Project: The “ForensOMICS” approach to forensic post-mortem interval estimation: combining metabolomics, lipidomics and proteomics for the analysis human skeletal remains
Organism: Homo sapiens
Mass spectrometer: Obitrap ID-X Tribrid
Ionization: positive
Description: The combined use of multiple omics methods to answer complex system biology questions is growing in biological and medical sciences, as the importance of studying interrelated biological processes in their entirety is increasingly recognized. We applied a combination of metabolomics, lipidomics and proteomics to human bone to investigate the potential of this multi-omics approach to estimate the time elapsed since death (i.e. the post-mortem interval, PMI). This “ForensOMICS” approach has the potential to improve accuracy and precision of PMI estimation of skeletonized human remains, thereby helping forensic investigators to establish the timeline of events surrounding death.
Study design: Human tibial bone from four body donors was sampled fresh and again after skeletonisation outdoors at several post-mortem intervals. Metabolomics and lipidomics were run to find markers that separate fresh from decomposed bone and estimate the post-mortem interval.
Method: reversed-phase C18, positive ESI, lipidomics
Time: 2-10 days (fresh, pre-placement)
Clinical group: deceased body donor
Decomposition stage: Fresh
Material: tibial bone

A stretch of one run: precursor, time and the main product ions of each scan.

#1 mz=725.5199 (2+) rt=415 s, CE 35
133.0855;65 134.0889;11 142.4624;6 151.2290;6 151.2675;7 173.4613;100 177.1116;29 177.8117;8 221.1376;20 265.1640;10 292.6723;8 315.6023;8 324.4507;7 328.3218;7 355.7939;7 381.3862;8 389.6054;8 656.0850;8 717.5062;13 873.5406;10 976.7278;8 1093.6766;11 1374.8560;8.

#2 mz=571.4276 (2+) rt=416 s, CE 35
115.7009;11 116.0459;9 120.2354;12 128.6391;9 133.0856;100 133.1301;12 134.0891;36 147.2694;13 147.3433;14 147.3527;37 147.3620;33 147.3728;16 147.3831;10 173.4550;25 173.4641;75 177.1118;57 221.1380;27 253.4254;14 267.8169;14 296.4116;13 303.1371;14 366.9014;15 371.2274;20 373.2336;15 415.2508;17 555.4361;41 573.3626;35 854.0831;17.

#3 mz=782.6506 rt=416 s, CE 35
88.9936;28 97.9208;26 97.9828;29 125.8911;37 129.0335;44 134.8495;35 147.1004;56 184.0729;80 467.3718;79 470.5305;67 495.3986;61 571.1974;65 575.5008;100 706.1065;54.

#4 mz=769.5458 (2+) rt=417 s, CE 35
133.0855;100 173.4608;70 175.0961;6 177.1118;44 184.0729;8 198.9014;7 199.1248;12 221.1379;29 222.8317;6 239.7031;6 243.1514;7 246.6551;7 251.6638;7 265.1648;9 271.6796;6 281.3787;7 283.1744;6 341.3410;18 345.5543;7 345.6025;8 346.3347;7 385.3662;13 442.1299;7 574.7905;8 761.5352;17 769.5477;25 1048.6366;8 1175.4624;9.

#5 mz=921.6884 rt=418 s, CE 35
105.9262;13 109.0331;12 112.9170;15 124.8907;17 133.0855;42 139.9414;15 149.1098;18 158.0069;19 158.8283;18 159.0632;17 177.1111;21 206.9952;27 292.3204;20 372.3144;26 433.1163;20 504.1129;22 546.9099;23 599.5641;26 844.3111;24 858.1158;24 875.4828;56 921.6844;100.

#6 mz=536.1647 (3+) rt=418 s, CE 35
149.0446;14 167.0551;8 173.4550;4 173.4641;10 177.1116;2 223.0632;5 225.0419;3 236.2367;6 239.0948;6 250.2527;7 262.2524;100 264.2681;21 280.2631;11 281.0505;6 283.0294;2 299.0612;93 300.0630;7 344.9761;16 359.0283;12 415.0364;20 416.0365;3 488.4831;5 500.4820;12 503.1071;23 504.1106;3 518.4921;65 519.1376;12 536.1644;9.

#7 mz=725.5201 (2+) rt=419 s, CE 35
131.0701;7 133.0855;100 134.0891;9 173.4595;67 177.1118;46 178.1154;10 199.1250;17 221.1380;28 221.6396;6 239.1478;6 283.1745;11 341.3409;13 353.2166;7 385.3666;9 386.3705;5 717.5070;9 718.0082;9 917.5685;8 961.6002;7 988.6088;5 1005.6123;5 1037.7725;6 1125.8245;9 1126.8275;6 1169.8447;11 1213.8801;8 1214.8641;6 1301.9316;9.

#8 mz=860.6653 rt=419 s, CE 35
106.0518;2 115.1497;3 124.9995;5 128.9635;3 133.0856;9 134.8764;2 137.9649;2 143.1872;3 177.1119;7 178.7940;3 184.0730;100 198.1432;4 253.2547;3 257.9471;3 277.7291;3 307.0164;3 344.6855;4 396.2441;4 427.2978;4 433.4172;3 446.4171;3 473.1454;3 481.8621;3 619.3254;4 682.3219;4 844.6404;7.

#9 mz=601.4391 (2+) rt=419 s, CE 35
116.0925;8 117.9689;12 119.6812;9 125.9743;9 127.2407;10 133.0854;76 134.0886;11 140.4251;9 140.6430;9 159.7154;11 160.0011;10 160.8148;10 166.2747;11 173.4563;100 173.4660;81 177.1115;29 186.3924;11 282.5539;12 344.3428;13 368.2597;16 412.2983;13 417.2592;32 517.2378;14 644.8175;15 869.4440;15 945.5087;14 1146.8961;17.

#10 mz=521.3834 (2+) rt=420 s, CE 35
105.0693;5 107.0988;5 109.2223;5 109.9395;5 119.4336;6 125.6556;6 133.0855;16 134.1611;6 134.1797;7 149.1220;6 168.8151;6 173.4592;100 173.4681;18 246.3669;10 251.0911;11 290.6485;9 404.8229;8 503.4992;10 504.3080;9 536.8181;10.

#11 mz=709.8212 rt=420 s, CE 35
87.0444;4 89.0600;13 127.0162;4 133.0866;10 133.8902;3 147.8943;3 166.9063;3 177.1123;4 227.2017;7 228.2047;8 327.0800;15 328.0829;7 383.1441;25 384.1476;26 439.2062;29 440.2098;39 495.2696;46 496.2730;90 551.3329;14 552.3357;48 607.3959;12 608.3979;62 644.2747;3 663.4575;4 664.4613;100.

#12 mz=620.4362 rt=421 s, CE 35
87.0437;13 89.0593;37 102.9571;8 121.0644;15 133.0855;41 147.0803;9 177.1117;15 227.2008;9 233.1895;17 239.1484;12 277.2152;30 491.2832;12 603.4097;45 620.4404;100.

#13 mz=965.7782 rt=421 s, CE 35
103.9146;49 133.0855;100 387.1767;69.

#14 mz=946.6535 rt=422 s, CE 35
97.0360;46 106.0812;41 133.0858;100 138.8916;52 144.9196;60 177.1118;99 236.9882;70 273.2759;72 291.9691;73 372.4379;77 421.8682;86 426.6965;92 475.6716;94 483.9352;87 564.1727;75.

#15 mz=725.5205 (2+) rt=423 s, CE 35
133.0855;100 134.0889;12 161.1169;6 173.4544;12 173.4638;42 177.1118;51 199.1248;13 199.6265;10 221.1380;26 243.1511;6 264.2689;8 283.1743;6 341.3416;13 342.3441;8 353.2163;9 385.3701;7 386.3712;7 717.5101;15 718.0121;10 873.5491;7 917.5664;8 961.5963;7 1037.7754;9 1049.6471;8 1081.7957;7 1125.8206;10 1169.8512;7 1213.8746;9.

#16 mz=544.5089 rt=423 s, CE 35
107.0107;14 141.8972;13 243.7970;13 262.2527;100 264.2680;43 309.8824;14 462.6624;16 509.3710;15 544.5082;23.

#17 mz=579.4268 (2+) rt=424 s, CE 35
108.7396;6 112.1808;7 115.2876;7 117.0908;18 124.3448;8 133.0856;74 134.0891;12 153.3698;9 168.7479;8 173.4588;100 177.1116;41 183.6471;8 193.5065;8 199.1250;12 207.3562;10 221.1376;26 275.1638;24 293.1735;16 311.3903;11 322.2392;11 354.2139;10 517.4604;22 563.4637;14 740.4620;14 844.7533;11.

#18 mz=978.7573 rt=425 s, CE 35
114.9819;53 119.8430;63 125.1293;53 350.8980;78 399.0012;100 475.4506;83 562.6273;90 571.7362;91 593.1059;86 641.7524;89 977.2344;81.

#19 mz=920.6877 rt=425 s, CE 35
94.9081;25 103.9147;32 118.0480;36 133.0857;100 140.0188;35 177.1122;44 257.0635;50 335.1260;57 608.8351;51 848.1647;51 904.6577;88.

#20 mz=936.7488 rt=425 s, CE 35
107.0852;68 107.9599;70 109.8875;60 112.1347;57 115.1359;62 119.0850;60 121.1003;64 123.1111;64 126.9208;67 150.1285;79 219.8832;75 276.8261;84 337.7675;88 743.3704;100.

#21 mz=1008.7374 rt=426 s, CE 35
134.9813;60 136.8449;63 162.0458;60 222.8380;78 279.0724;70 335.2983;70 351.9595;73 382.9294;81 436.7972;78 444.0346;84 511.6128;84 993.6954;100.

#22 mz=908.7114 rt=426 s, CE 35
95.0707;31 107.1149;38 115.8766;40 133.0857;100 161.8549;54 285.2191;61 332.0211;64 342.8823;67 401.1366;75 479.1242;56 738.7491;76 889.9410;64 899.3850;61.

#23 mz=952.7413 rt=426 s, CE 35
103.9695;50 133.0856;93 152.9545;59 299.2272;78 327.3350;80 362.8684;74 411.7241;85 671.0119;90 820.3063;100.

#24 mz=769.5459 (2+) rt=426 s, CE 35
133.0856;25 147.3526;3 147.3625;4 173.4601;9 175.0966;2 177.1119;12 184.0731;100 185.0765;11 199.1255;2 221.1382;10 243.1517;3 265.1646;3 309.1910;4 341.3425;5 353.2186;2 385.3689;4 397.2433;2 761.5372;5 1004.6236;2 1213.8870;3 1345.9707;2.

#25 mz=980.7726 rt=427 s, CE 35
105.0694;49 107.0853;56 109.1007;46 121.1002;52 129.9095;42 133.0855;61 226.0182;67 339.2894;76 510.1073;60 511.1242;100 538.0540;64 749.1236;63 857.5956;85.

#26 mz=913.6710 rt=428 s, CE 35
95.1273;39 101.1360;51 126.8915;58 143.8994;69 265.8620;75 303.3666;79 304.1722;87 440.1346;74 536.7792;98 658.9877;81 688.9162;92 691.1344;98 704.0471;100 792.0992;86 839.7007;84.

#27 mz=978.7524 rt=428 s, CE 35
104.0880;37 105.0531;50 105.0693;58 123.0602;60 163.8161;76 166.8305;67 175.0542;71 180.2038;62 321.7757;78 375.7055;97 540.9619;100 716.6559;94 889.7164;77.

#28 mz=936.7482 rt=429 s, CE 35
95.0852;73 105.0695;48 106.9745;40 110.9372;40 112.1425;39 123.1163;45 133.0856;83 159.1749;52 227.8262;55 266.9073;70 267.2182;58 285.2426;93 450.9107;71 497.7323;61 509.9280;58 536.4954;59 577.5178;100 589.4860;63 591.4922;87.

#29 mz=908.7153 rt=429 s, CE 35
93.0695;64 107.0852;56 121.1012;58 133.0857;73 142.1363;53 143.0060;58 177.1121;80 191.0756;67 448.1148;100 471.5421;79 500.7099;79 512.4625;93.

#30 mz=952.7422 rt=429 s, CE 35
104.8590;20 115.9300;21 132.0856;31 133.0858;34 140.8544;30 164.9533;28 207.9881;34 232.9050;37 303.9720;36 432.9855;39 575.5029;38 662.3063;36 674.9163;38 952.7313;100.

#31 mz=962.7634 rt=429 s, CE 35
99.9186;27 123.0585;46 168.1451;57 197.9079;51 261.2216;71 293.2108;100 317.3337;67 438.2477;64 493.3873;75 527.7645;64 613.4822;74 629.4761;71 645.4686;97 893.7172;66 912.0996;64 912.2056;64.

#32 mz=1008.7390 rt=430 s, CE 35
107.0735;40 144.8659;68 162.1554;68 214.9789;87 369.3846;88 944.6669;100.

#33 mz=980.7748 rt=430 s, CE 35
104.9379;48 105.0693;74 121.1005;81 144.1349;65 151.1219;67 277.2171;85 344.7792;81 417.6674;81 493.3872;100 573.4852;96 958.5677;88.

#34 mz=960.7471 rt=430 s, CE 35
118.9210;64 128.8970;57 260.7310;72 359.8558;73 391.3542;79 440.0345;87 591.4805;90 778.6188;100 890.8800;100.

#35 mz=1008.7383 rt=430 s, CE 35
177.1121;69 225.0870;89 264.2926;77 374.4450;85 563.3293;90 566.4365;77 593.8999;88 601.5164;81 609.9827;84 710.8559;85 737.5728;100.

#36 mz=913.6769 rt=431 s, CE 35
114.8403;41 123.8346;56 127.9177;45 283.0701;63 414.4451;69 496.1670;67 572.1793;71 825.5861;100 913.6714;92.

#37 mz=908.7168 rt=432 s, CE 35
95.0851;49 106.9781;44 133.0856;100 148.1569;56 164.1135;51 223.2563;60 285.2441;67 300.0922;61 335.2190;61 463.2756;61 503.2504;65 644.4814;70 708.6096;69 711.2963;72 745.2563;71 815.2899;79.

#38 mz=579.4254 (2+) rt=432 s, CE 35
109.8900;4 117.3188;4 127.2378;5 132.9761;6 133.0856;4 153.1019;33 158.4724;5 160.2187;6 165.0906;100 169.8643;5 173.4614;87 207.1898;6 213.4697;6 282.2778;7 301.2133;54 303.2290;26 361.9277;7 429.3733;10 518.4922;9 581.2699;7 581.3644;32 581.4125;7 581.5205;14 614.2129;7 810.9773;7 1029.5248;7.

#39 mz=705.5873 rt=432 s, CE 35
86.0967;9 89.0601;4 125.0003;6 133.0860;3 184.0743;100 185.0775;6 705.5917;5.

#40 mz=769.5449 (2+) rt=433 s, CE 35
133.0856;28 136.1246;5 151.5739;5 156.0802;6 173.2430;5 173.4624;100 177.1118;16 184.0730;68 185.0762;10 192.4557;6 199.4962;8 208.9282;6 214.7028;6 216.6773;6 221.1378;11 309.1896;9 341.3419;7 365.5465;7 399.6447;6 444.4305;7 499.8204;7 597.9760;7 660.1924;9 719.7364;8 1008.2715;8.

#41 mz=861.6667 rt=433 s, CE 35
124.9994;6 133.0856;4 184.0730;100 844.6454;2 861.6685;6.

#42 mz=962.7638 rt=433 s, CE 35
100.1271;45 107.0853;56 109.1010;46 135.1163;62 156.1968;66 161.1323;76 172.1539;78 289.2615;69 293.2096;100 307.2063;77 310.3543;80 343.0168;72 615.4946;82 897.2010;86.

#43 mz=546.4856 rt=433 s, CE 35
546.3626;1 546.3809;1 546.4849;100 546.5830;1.

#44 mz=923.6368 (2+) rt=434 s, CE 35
160.0020;11 173.4564;100 173.4659;82 177.1119;21 194.2454;10 281.7859;11 282.2791;11 345.0824;11 439.2522;11 540.9133;12 625.8822;13 664.6213;25 682.6353;34 1176.7207;14 1296.5881;12 1506.8101;12.

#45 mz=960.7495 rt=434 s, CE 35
106.0890;52 126.0555;68 177.8257;81 224.7744;88 226.9528;94 230.1892;84 424.2412;87 450.3365;83 497.7570;85 582.7614;90 608.6271;89 667.3852;100 707.1063;89.

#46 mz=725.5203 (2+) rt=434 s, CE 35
126.1742;6 133.0855;32 134.0889;9 141.6838;8 143.6833;9 173.4576;100 173.4672;32 173.4854;7 177.1109;8 275.1648;9 306.1162;11 307.0740;10 456.7461;10 535.2021;10 597.2604;11 608.1593;11.

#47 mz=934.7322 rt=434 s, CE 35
95.0854;76 107.0575;71 107.0850;56 123.0392;61 206.1637;71 488.3828;89 521.3043;98 657.9165;100 893.8044;92.

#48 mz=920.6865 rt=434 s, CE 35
107.0852;41 117.0907;42 133.0855;95 191.8503;48 367.0105;52 904.6636;100.

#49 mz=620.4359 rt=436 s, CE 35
85.1009;4 89.0594;26 124.8834;5 133.0855;18 147.0804;5 158.9889;4 165.0908;5 227.1999;19 227.2265;4 233.1893;11 239.1486;12 277.2160;13 475.8203;5 491.2842;7 585.9253;4 603.4086;27 620.4408;100.

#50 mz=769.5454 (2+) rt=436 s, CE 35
131.0701;13 133.0855;100 163.0138;9 173.4628;73 177.1117;55 184.0728;38 199.1246;17 219.1222;9 221.1381;30 283.1754;12 341.3417;22 353.2180;13 385.3680;10 441.2663;9 474.0931;9 761.0262;11 761.5305;16 828.5103;12 872.5421;14 916.4467;10 960.5939;10 1088.7802;9 1125.8204;13 1169.8402;9 1213.8616;9 1256.9049;13 1301.9270;13 1345.9602;10.

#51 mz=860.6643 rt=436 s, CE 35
124.9996;5 126.1325;2 133.0857;7 161.8884;3 169.0909;2 177.1119;3 184.0730;100 198.0898;3 242.8503;4 246.1079;3 844.6447;5.
